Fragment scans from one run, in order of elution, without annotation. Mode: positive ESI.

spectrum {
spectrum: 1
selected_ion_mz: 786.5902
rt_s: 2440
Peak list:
184.080 (10000) 395.249 (415) 504.448 (682) 601.667 (1293) 645.555 (1733) 699.603 (793)
701.873 (817) 723.078 (465) 727.475 (1914) 743.508 (461) 768.719 (1372) 786.598 (2878)
}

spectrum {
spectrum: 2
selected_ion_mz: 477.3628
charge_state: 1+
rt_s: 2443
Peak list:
109.061 (745) 172.218 (430) 175.088 (503) 233.157 (457) 239.142 (547) 281.240 (668)
341.179 (616) 351.187 (701) 367.222 (565) 370.652 (675) 378.230 (484) 389.241 (883)
391.917 (812) 394.986 (569) 401.157 (875) 403.343 (930) 415.264 (1023) 416.308 (451)
417.322 (3188) 419.188 (2625) 433.128 (2102) 434.291 (563) 435.280 (562) 441.480 (1501)
445.059 (1180) 459.412 (8604) 460.291 (10000) 468.830 (991)
}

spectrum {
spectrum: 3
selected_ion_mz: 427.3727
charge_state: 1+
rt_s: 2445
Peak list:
101.058 (5137) 111.043 (10000) 129.053 (6470) 147.063 (868) 165.088 (422) 269.208 (488)
}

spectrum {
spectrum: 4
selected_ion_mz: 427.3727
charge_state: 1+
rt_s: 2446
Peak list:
110.956 (439) 129.017 (1171) 269.174 (10000) 287.184 (2603) 409.252 (848) 410.278 (450)
}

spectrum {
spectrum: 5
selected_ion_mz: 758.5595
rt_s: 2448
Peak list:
184.026 (10000) 281.082 (3625) 282.046 (432) 341.125 (1170) 355.121 (625) 429.109 (2458)
477.391 (421) 503.104 (2803) 504.340 (498) 604.609 (567) 617.713 (606) 673.474 (857)
674.173 (450) 698.703 (520) 699.609 (1509) 702.497 (706) 703.528 (478) 723.576 (609)
740.666 (3870) 741.473 (1345)
}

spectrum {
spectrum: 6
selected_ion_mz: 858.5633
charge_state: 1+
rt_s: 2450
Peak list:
184.007 (7018) 341.061 (1342) 402.401 (1162) 462.272 (1328) 485.271 (1840) 490.524 (1387)
508.463 (2469) 534.215 (1140) 545.354 (1296) 597.594 (1643) 673.677 (5383) 753.600 (3289)
770.793 (3361) 771.614 (10000) 773.968 (1319) 778.519 (1274) 798.338 (1458) 799.610 (4008)
800.509 (2131) 802.767 (1494) 809.115 (1436) 815.386 (3055) 822.514 (1916) 826.941 (3130)
831.354 (1911) 840.680 (3553) 841.597 (8576) 849.698 (1630)
}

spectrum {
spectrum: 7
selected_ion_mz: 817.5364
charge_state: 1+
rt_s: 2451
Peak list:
184.220 (604) 409.370 (459) 431.271 (522) 433.310 (2225) 475.460 (434) 485.491 (809)
505.289 (10000) 507.332 (1993) 614.392 (417) 632.777 (902) 688.401 (662) 697.650 (466)
703.549 (549) 758.656 (1068) 759.477 (497) 790.217 (637) 799.423 (1927) 800.428 (706)
807.983 (735)
}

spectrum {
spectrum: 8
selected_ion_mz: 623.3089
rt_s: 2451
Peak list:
184.071 (3816) 185.074 (754) 215.139 (294) 216.144 (251) 223.050 (179) 224.051 (215)
271.202 (466) 272.204 (618) 273.208 (398) 279.109 (295) 280.113 (403) 281.117 (312)
335.173 (457) 336.176 (473) 337.178 (608) 337.271 (252) 357.263 (161) 433.142 (158)
434.149 (438) 435.154 (297) 454.117 (245) 455.121 (274) 510.181 (726) 511.183 (1204)
559.353 (153) 567.238 (445) 623.307 (10000)
}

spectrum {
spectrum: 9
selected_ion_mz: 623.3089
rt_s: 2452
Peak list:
184.008 (1257) 185.103 (417) 199.201 (458) 224.122 (523) 271.243 (616) 272.170 (724)
273.297 (593) 280.257 (404) 335.240 (504) 336.296 (1141) 337.214 (4983) 339.339 (1072)
434.260 (427) 435.260 (802) 454.129 (434) 510.326 (2062) 511.219 (3943) 537.786 (549)
563.212 (656) 565.061 (680) 566.300 (2859) 567.269 (10000) 605.487 (1813)
}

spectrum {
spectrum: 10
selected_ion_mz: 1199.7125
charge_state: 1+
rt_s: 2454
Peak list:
336.155 (992) 751.630 (681) 884.978 (1150) 885.731 (1039) 886.782 (3713) 888.970 (629)
908.645 (417) 1112.641 (469) 1114.380 (517) 1162.503 (805) 1181.829 (10000) 1183.826 (537)
1190.902 (1012)
}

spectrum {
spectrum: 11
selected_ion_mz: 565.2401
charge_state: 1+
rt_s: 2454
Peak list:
104.106 (3655) 117.009 (1473) 124.998 (1481) 147.017 (846) 147.116 (881) 159.078 (1681)
175.012 (803) 184.071 (2048) 195.034 (1921) 211.905 (723) 215.140 (3423) 223.048 (10000)
241.057 (1323) 243.169 (971) 252.286 (556) 269.045 (1603) 271.201 (4697) 279.111 (4333)
279.167 (629) 321.021 (842) 377.083 (2131) 397.054 (972) 445.694 (595) 453.119 (2776)
489.434 (681) 505.093 (760) 509.178 (2040) 565.236 (2268)
}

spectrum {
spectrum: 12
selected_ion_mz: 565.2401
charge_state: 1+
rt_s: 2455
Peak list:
241.197 (437) 271.164 (736) 335.252 (1897) 363.074 (695) 370.995 (10000) 453.224 (1444)
477.031 (493) 505.349 (1079) 507.345 (1018) 509.149 (9912) 520.922 (875) 546.493 (1241)
547.420 (5571) 548.309 (5049) 550.120 (824) 556.018 (577)
}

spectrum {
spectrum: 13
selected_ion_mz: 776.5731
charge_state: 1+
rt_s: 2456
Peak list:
184.085 (10000) 185.115 (1479) 297.156 (699) 307.182 (514) 309.334 (602) 311.192 (428)
492.417 (1161) 509.561 (884) 549.929 (553) 588.587 (439) 590.596 (1464) 591.588 (6099)
594.822 (455) 620.595 (432) 642.432 (651) 689.444 (1802) 713.135 (481) 716.694 (865)
717.764 (1198) 731.464 (1050) 732.625 (1885) 733.775 (1239) 740.280 (961) 741.733 (433)
742.640 (456) 758.158 (567) 758.789 (7153) 759.470 (4224)
}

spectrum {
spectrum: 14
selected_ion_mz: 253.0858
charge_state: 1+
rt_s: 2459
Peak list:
95.084 (972) 98.983 (707) 108.925 (7026) 109.100 (928) 116.967 (4592) 123.078 (425)
123.115 (704) 126.936 (1333) 132.961 (2295) 138.991 (541) 150.954 (1876) 150.972 (434)
168.982 (10000) 193.000 (1160) 195.033 (4290) 196.167 (734) 211.025 (855) 229.921 (4775)
239.916 (1836)
}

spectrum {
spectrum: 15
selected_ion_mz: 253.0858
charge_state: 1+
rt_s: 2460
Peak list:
175.063 (638) 193.026 (3584) 195.021 (10000) 207.258 (1094) 211.006 (7134) 217.161 (1541)
235.185 (9424)
}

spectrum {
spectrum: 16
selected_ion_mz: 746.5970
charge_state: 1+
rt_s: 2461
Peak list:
183.966 (10000) 364.299 (405) 383.288 (456) 547.439 (665) 605.557 (1536) 728.618 (1449)
729.492 (657)
}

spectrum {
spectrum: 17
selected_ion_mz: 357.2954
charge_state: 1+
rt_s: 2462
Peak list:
115.037 (3418) 209.910 (535) 227.922 (6084) 237.917 (1912) 267.964 (2542) 268.992 (1029)
276.812 (1087) 285.005 (1210) 286.005 (847) 286.807 (487) 287.003 (5688) 298.842 (614)
316.854 (10000) 317.857 (534) 326.849 (2471)
}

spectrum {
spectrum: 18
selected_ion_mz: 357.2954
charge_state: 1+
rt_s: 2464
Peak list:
115.007 (3130) 133.042 (1671) 227.174 (1429) 245.123 (10000) 269.011 (747) 339.102 (2368)
340.298 (557)
}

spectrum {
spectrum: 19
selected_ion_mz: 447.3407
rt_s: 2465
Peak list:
141.013 (9214) 203.091 (728) 217.108 (768) 257.191 (946) 285.128 (749) 289.103 (10000)
307.271 (1157) 317.173 (1066) 323.296 (767) 337.354 (1159) 345.277 (911) 359.275 (825)
360.985 (859) 369.270 (1013) 383.816 (1023) 387.233 (1471) 389.354 (2264) 391.095 (5210)
400.259 (1506) 403.150 (2070) 405.204 (833) 409.305 (787) 419.681 (1226) 429.401 (9873)
430.252 (3125) 431.263 (4297) 437.937 (976) 438.900 (1221)
}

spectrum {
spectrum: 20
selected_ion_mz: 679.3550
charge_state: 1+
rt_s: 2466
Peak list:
133.084 (1022) 184.071 (10000) 185.074 (1833) 186.074 (1670) 598.691 (421) 604.944 (420)
}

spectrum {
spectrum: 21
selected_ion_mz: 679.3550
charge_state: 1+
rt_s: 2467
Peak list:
184.037 (3054) 185.083 (719) 301.316 (477) 311.266 (529) 336.201 (403) 423.030 (734)
435.401 (625) 499.205 (417) 536.500 (612) 559.766 (676) 561.225 (886) 567.448 (510)
571.781 (793) 592.558 (470) 594.627 (684) 617.340 (542) 619.327 (1292) 620.628 (468)
621.575 (583) 623.315 (446) 634.752 (442) 636.319 (492) 661.381 (10000) 662.562 (9814)
670.124 (1398)
}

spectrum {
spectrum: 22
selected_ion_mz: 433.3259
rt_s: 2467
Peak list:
98.983 (10000) 208.950 (2170) 210.947 (2712) 320.915 (447)
}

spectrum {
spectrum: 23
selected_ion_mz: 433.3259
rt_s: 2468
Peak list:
208.941 (781) 210.984 (900) 275.020 (404) 293.097 (573) 318.934 (1287) 320.881 (10000)
322.896 (7163) 416.288 (516)
}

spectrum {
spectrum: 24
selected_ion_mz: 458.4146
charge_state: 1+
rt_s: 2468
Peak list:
156.136 (687) 174.146 (3718) 325.306 (10000) 440.404 (429) 458.414 (7617)
}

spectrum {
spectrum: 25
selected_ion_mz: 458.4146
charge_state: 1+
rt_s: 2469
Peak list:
174.121 (1175) 325.292 (10000) 440.511 (836) 441.333 (608)
}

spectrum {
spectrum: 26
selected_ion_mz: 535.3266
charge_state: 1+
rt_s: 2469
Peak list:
367.141 (1167) 423.203 (10000) 479.264 (2428)
}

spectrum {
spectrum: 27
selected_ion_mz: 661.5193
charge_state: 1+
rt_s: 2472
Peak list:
183.999 (10000) 563.616 (436) 643.640 (1991)
}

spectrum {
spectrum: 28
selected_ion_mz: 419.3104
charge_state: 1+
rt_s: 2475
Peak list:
85.077 (612) 127.037 (3696) 148.970 (1632) 275.086 (10000) 293.174 (1843)
}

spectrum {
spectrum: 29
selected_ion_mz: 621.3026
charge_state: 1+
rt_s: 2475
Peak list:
147.115 (290) 159.078 (436) 193.038 (236) 197.129 (114) 213.161 (359) 215.140 (955)
223.048 (1174) 241.059 (133) 241.192 (167) 243.171 (314) 244.994 (203) 271.202 (1877)
279.111 (1615) 295.105 (144) 297.119 (183) 321.024 (168) 335.172 (1140) 377.086 (448)
397.055 (187) 433.148 (2495) 453.117 (1121) 509.178 (2671) 565.239 (415) 621.301 (10000)
}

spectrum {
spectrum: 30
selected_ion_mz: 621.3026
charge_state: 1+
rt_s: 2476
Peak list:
241.153 (592) 271.186 (1305) 279.156 (491) 335.169 (1570) 433.162 (1229) 509.215 (3760)
565.262 (10000)
}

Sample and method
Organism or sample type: Homo sapiens
MS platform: LTQ Orbitrap Velos
This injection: method: lipidomics LC-MS/MS, positive mode, C18 column, LTQ Orbitrap Velos; time: 0 h; strain: Calu-3; treatment: pandemic H1N1 influenza virus (Cal04); material: cultured lung cells, lipid extract; extract: MPLEx chloroform/methanol, organic phase (lipids)
Dataset: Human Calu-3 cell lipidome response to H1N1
